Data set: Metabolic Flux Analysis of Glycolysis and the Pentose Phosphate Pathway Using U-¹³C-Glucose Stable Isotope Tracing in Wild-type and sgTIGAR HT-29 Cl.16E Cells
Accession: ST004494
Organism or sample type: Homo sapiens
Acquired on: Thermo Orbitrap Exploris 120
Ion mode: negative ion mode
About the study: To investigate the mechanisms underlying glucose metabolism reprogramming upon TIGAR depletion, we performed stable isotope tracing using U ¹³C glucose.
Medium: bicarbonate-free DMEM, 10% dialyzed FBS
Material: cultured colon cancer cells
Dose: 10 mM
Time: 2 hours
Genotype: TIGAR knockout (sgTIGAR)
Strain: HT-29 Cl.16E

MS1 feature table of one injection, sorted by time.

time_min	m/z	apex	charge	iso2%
4.12	596.9449	5.0e5	-	-
4.12	743.9416	2.2e5	-	-
4.12	574.9633	3.1e5	-	-
4.12	121.0328	1.8e5	-	-
4.13	558.9892	6.7e5	-	-
4.13	279.0529	4.5e5	-	-
4.13	193.0822	3.3e5	-	-
4.13	449.9484	2.1e5	-	-
4.13	115.0037	2.0e5	-	-
4.13	125.0068	8.5e5	-	-
4.13	77.0155	5.8e5	-	-
4.13	433.9745	5.5e5	-	-
4.13	537.0072	5.2e5	1	22
4.13	125.0045	4.4e5	-	-
4.13	217.9524	3.6e5	-	-
4.13	253.1445	2.3e5	1	-
4.13	205.9221	2.0e5	-	-
4.13	283.0663	1.8e5	-	-
4.14	128.0353	1.4e6	-	-
4.14	499.0514	8.7e5	1	-
4.14	117.0194	7.9e5	-	-
4.14	136.8917	6.9e5	-	-
4.14	293.0328	6.1e5	1	-
4.14	396.0186	5.5e5	-	-
4.14	133.0143	5.1e5	-	-
4.14	374.0367	4.7e5	-	-
4.14	630.1208	3.9e5	1	-
4.14	411.9925	3.6e5	-	-
4.14	505.1063	3.2e5	-	-
4.14	749.0803	3.0e5	1	-
4.14	112.9856	2.8e5	-	-
4.14	771.0625	2.5e5	-	-
4.14	809.0185	2.5e5	-	-
4.14	229.9875	2.4e5	-	-
4.14	251.0178	2.2e5	-	-
4.14	662.0218	2.1e5	-	-
4.14	135.8948	2.1e5	-	-
4.14	194.9059	2.0e5	-	-
4.14	880.1498	1.9e5	-	-
4.14	81.9531	1.9e5	-	-
4.14	787.0365	1.8e5	-	-
4.14	624.0658	1.8e5	-	-
4.14	684.0036	1.8e5	-	-
4.14	521.0332	6.0e5	1	-
4.14	230.0782	2.5e5	-	-
4.14	646.0473	2.2e5	-	-
4.14	652.1029	2.0e5	-	-
4.14	191.0198	1.8e5	-	-
4.15	130.0622	1.6e6	-	-
4.15	118.0509	1.3e6	-	-
4.15	92.0345	5.5e5	-	-
4.15	283.2643	4.5e5	-	-
4.15	138.0400	2.5e5	-	-
4.15	383.1001	2.2e5	-	-
4.15	106.9809	2.1e5	-	-
4.15	74.0247	1.5e6	-	-
4.15	418.0006	7.1e5	-	-
4.15	543.0152	5.2e5	-	-
4.15	564.9971	4.7e5	-	-
4.15	587.0262	3.0e5	-	-
4.15	727.9677	2.6e5	-	-
4.15	120.0316	2.6e5	-	-
4.15	734.0224	2.5e5	-	-
4.15	272.0030	2.4e5	-	-
4.15	440.0293	2.3e5	-	-
4.15	593.0808	2.1e5	-	-
4.15	299.0876	2.0e5	-	-
4.15	446.0842	2.0e5	-	-
4.15	160.9355	1.9e5	-	-
4.16	89.0244	1.3e6	-	-
4.16	90.0471	6.1e5	-	-
4.16	424.0555	4.6e5	-	-
4.16	571.0521	3.8e5	-	-
4.16	577.1069	3.1e5	-	-
4.16	158.9391	2.5e5	-	-
4.16	740.0787	2.5e5	-	-
4.16	282.0265	1.7e6	-	-
4.16	283.1136	1.6e6	-	-
4.16	239.0773	1.1e6	-	-
4.16	149.0456	1.0e6	-	-
4.16	276.0700	9.4e5	-	-
4.16	206.0104	9.3e5	-	-
4.16	173.0534	8.7e5	-	-
4.16	374.0939	7.8e5	-	-
4.16	311.0984	6.9e5	-	-
4.16	85.0043	6.4e5	-	-
4.16	347.0750	6.1e5	-	-
4.16	220.0075	5.9e5	-	-
4.16	114.0561	4.8e5	-	-
4.16	235.0369	4.5e5	-	-
4.16	146.9660	4.4e5	-	-
4.16	181.9660	4.0e5	-	-
4.16	101.0244	3.5e5	-	-
4.16	71.0139	2.7e5	-	-
4.16	298.1296	2.4e5	-	-
4.16	359.0618	1.7e5	-	-
4.16	131.0350	1.7e5	-	-
4.16	229.0804	1.5e6	-	-
4.16	112.0517	1.1e6	-	-
4.16	116.9721	6.0e5	-	-
4.16	161.0455	5.9e5	-	-
4.16	119.0170	4.7e5	-	-
4.16	113.0244	4.2e5	-	-
4.17	376.0713	1.7e6	-	-
4.17	370.0165	1.6e6	-	-
4.17	170.0434	1.3e6	-	-
4.17	255.0565	1.2e6	-	-
4.17	288.0135	8.2e5	-	-
4.17	724.1083	5.2e5	-	-
4.17	616.0260	1.8e6	-	-
4.17	534.0222	1.6e6	-	-
4.17	786.0868	1.5e6	-	-
4.17	829.0785	1.3e6	-	-
4.17	780.0320	1.3e6	-	-
4.18	505.1006	1.0e6	-	-
4.18	509.0214	9.6e5	-	-
4.18	118.9695	1.5e6	-	-
4.18	198.9755	1.4e6	-	-
4.18	282.9757	1.4e6	-	-
4.18	345.0155	8.3e5	-	-
4.18	650.0126	8.2e5	-	-
4.18	76.2560	5.4e5	-	-
4.19	79.5606	1.7e6	-	-
4.19	619.0196	1.5e6	-	-
4.19	607.1537	9.3e5	-	-
4.19	669.1069	9.2e5	-	-
4.19	776.0796	6.0e5	-	-
4.19	209.0044	5.8e5	-	-
4.19	772.9968	1.6e6	-	-
4.19	1020.0840	1.4e6	-	-
4.19	610.9879	1.2e6	-	-
4.19	854.9996	9.3e5	-	-
4.20	127.0013	1.6e6	-	-
4.20	455.0136	1.3e6	-	-
4.20	446.9819	1.1e6	-	-
4.20	783.0250	8.2e5	-	-
4.20	291.0074	1.7e6	-	-
4.20	106.7838	1.5e6	-	-
4.20	1043.5510	8.3e5	-	-
4.20	447.0349	7.4e5	-	-
4.21	775.0787	1.6e6	-	-
4.21	223.0128	1.3e6	-	-
4.21	88.6722	9.3e5	-	-
4.21	939.0844	8.7e5	-	-
4.21	96.7570	7.5e5	-	-
4.21	800.0491	1.2e6	-	-
4.21	283.0605	8.3e5	-	-
4.21	283.0286	7.9e5	-	-
4.21	97.7837	7.2e5	-	-
4.21	554.0400	1.9e6	-	-
4.21	692.9911	8.1e5	-	-
4.22	904.0087	1.4e6	-	-
4.22	932.5279	1.1e6	-	-
4.22	701.0225	1.3e6	-	-
4.22	879.5460	1.2e6	-	-
4.22	124.0016	1.1e6	-	-
4.24	528.9848	1.5e6	-	-
4.24	607.1398	1.1e6	-	-
4.24	158.2598	6.2e5	-	-
4.24	551.0594	1.8e6	-	-
4.24	552.0500	1.0e6	-	-
4.24	76.2561	7.9e5	-	-
4.24	137.7589	6.7e5	-	-
4.25	607.1481	8.5e5	-	-
4.25	714.9971	1.3e6	-	-
4.25	657.9996	8.1e5	-	-
4.26	472.0370	1.2e6	-	-
4.26	633.0691	1.5e6	-	-
4.27	551.0578	1.7e6	-	-
4.27	850.0232	9.1e5	-	-
4.27	97.7837	4.3e5	-	-
4.28	387.0091	1.8e6	-	-
4.28	891.0246	1.6e6	-	-
4.28	345.0154	1.3e6	-	-
4.28	209.0044	6.2e5	-	-
4.28	223.0271	1.2e6	-	-
4.28	1003.5529	7.6e5	-	-
4.29	158.2596	4.1e5	-	-
4.29	1014.5310	1.6e6	-	-
4.29	446.9819	6.5e5	-	-
4.29	698.0232	4.9e5	-	-
4.30	986.0114	1.6e6	-	-
4.30	223.0128	9.7e5	-	-
4.30	657.9998	8.8e5	-	-
4.30	933.0283	8.5e5	-	-
4.30	305.0117	1.7e6	-	-
4.30	387.0432	1.5e6	-	-
4.30	551.0603	1.4e6	-	-
4.30	469.0075	1.3e6	-	-
4.30	895.0182	9.8e5	-	-
4.30	928.0427	8.6e5	-	-
4.31	591.0245	9.0e5	-	-
4.31	973.0280	1.9e6	-	-
4.31	373.0105	1.7e6	-	-
4.31	846.0402	1.5e6	-	-
4.31	272.0186	1.2e6	-	-
4.31	390.0336	1.0e6	-	-
4.31	223.0272	1.0e6	-	-
4.31	633.0082	7.4e5	-	-
4.31	145.9655	6.0e5	-	-
